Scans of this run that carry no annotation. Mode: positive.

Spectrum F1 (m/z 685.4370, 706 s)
peak_list = [(685.4360, 999)]

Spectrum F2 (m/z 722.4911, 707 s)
peak_list = [(607.3923, 999), (551.3298, 966), (495.2665, 805), (663.4543, 655), (685.4363, 635), (608.3947, 437), (552.3317, 341), (664.4581, 338), (496.2703, 243), (686.4413, 169), (439.2046, 120), (609.3979, 74), (665.4615, 72), (553.3331, 68)]

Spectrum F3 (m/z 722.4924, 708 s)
peak_list = [(551.3292, 999), (607.3920, 959), (663.4551, 779), (495.2670, 726), (685.4367, 433), (608.3948, 384), (552.3323, 374), (664.4584, 373), (496.2707, 254), (439.2041, 145), (686.4408, 135), (609.3997, 83), (553.3334, 66), (665.4653, 64)]

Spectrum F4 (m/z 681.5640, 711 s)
peak_list = [(383.3161, 999), (678.5398, 560), (407.3148, 273), (679.5423, 259), (409.3355, 250), (575.5059, 220), (384.3219, 166), (663.4572, 149), (607.3951, 145), (591.5037, 142), (551.3299, 130), (381.3001, 123), (411.3471, 120), (594.5127, 103)]

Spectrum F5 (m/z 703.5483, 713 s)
peak_list = [(701.5337, 999), (703.5476, 819), (319.2241, 116), (293.2092, 101), (613.4813, 68), (409.3329, 62), (383.3150, 60), (445.2918, 57), (447.3096, 47), (321.2390, 44), (614.4777, 42), (615.4946, 35), (320.2302, 31), (419.2754, 27)]

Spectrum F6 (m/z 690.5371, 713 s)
peak_list = [(690.5381, 999), (335.2568, 187), (601.4857, 150), (321.2398, 115), (629.4775, 98), (603.4644, 97), (687.4493, 90), (687.5185, 83), (307.2262, 64), (355.2831, 64), (383.3120, 60), (293.2135, 55), (602.4812, 53), (369.2963, 46)]

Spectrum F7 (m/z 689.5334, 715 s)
peak_list = [(689.5332, 999), (686.4385, 313), (687.4398, 85), (629.4721, 83), (335.2559, 76), (601.4795, 72), (321.2382, 58), (602.4817, 51), (603.4578, 38), (397.3298, 30), (630.4728, 28), (336.2603, 25), (99.0800, 24), (687.1351, 23)]

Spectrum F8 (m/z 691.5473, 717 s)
peak_list = [(689.5322, 999), (691.5470, 877), (603.4890, 70), (321.2381, 59), (293.2141, 58), (601.4811, 57), (688.4401, 41), (629.4903, 40), (447.3090, 38), (409.3313, 36)]

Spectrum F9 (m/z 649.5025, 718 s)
peak_list = [(649.5013, 999), (495.4396, 153), (517.4267, 127), (155.0674, 96), (496.4418, 84), (327.2527, 79), (518.4297, 65), (647.4902, 65), (393.2652, 57), (299.2209, 52), (355.2869, 49), (421.2861, 49), (211.2083, 34), (394.2660, 33)]

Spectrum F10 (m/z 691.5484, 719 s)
peak_list = [(689.5327, 999), (691.5441, 699), (397.3330, 113), (321.2362, 99), (307.2282, 91), (601.4753, 82), (579.5123, 52), (433.3318, 51), (476.9096, 51), (323.2537, 46), (293.2086, 43)]

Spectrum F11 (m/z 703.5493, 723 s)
peak_list = [(703.5480, 999), (701.5318, 679), (321.2358, 86), (383.3162, 54), (293.2086, 45), (319.2278, 41), (587.4631, 39), (411.3465, 33), (475.3389, 29), (445.2955, 28), (531.4006, 28), (613.4836, 27), (503.3676, 26), (322.2425, 23)]

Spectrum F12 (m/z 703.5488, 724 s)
peak_list = [(703.5494, 999), (701.5333, 270), (321.2409, 100), (475.3407, 81), (587.4659, 81), (293.2081, 65), (383.3190, 38), (319.2224, 32), (588.4665, 23), (531.3992, 22), (445.2924, 21), (384.3187, 20), (322.2467, 19), (411.3475, 17)]

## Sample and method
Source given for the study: food metagenome
MS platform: maXis
Preparation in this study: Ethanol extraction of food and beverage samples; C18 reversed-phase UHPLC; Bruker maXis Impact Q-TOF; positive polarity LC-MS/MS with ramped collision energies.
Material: food and beverage
Method: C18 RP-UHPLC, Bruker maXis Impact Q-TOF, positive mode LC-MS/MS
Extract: ethanol
Title: Global Foodomics dataset 3500
Keywords: food
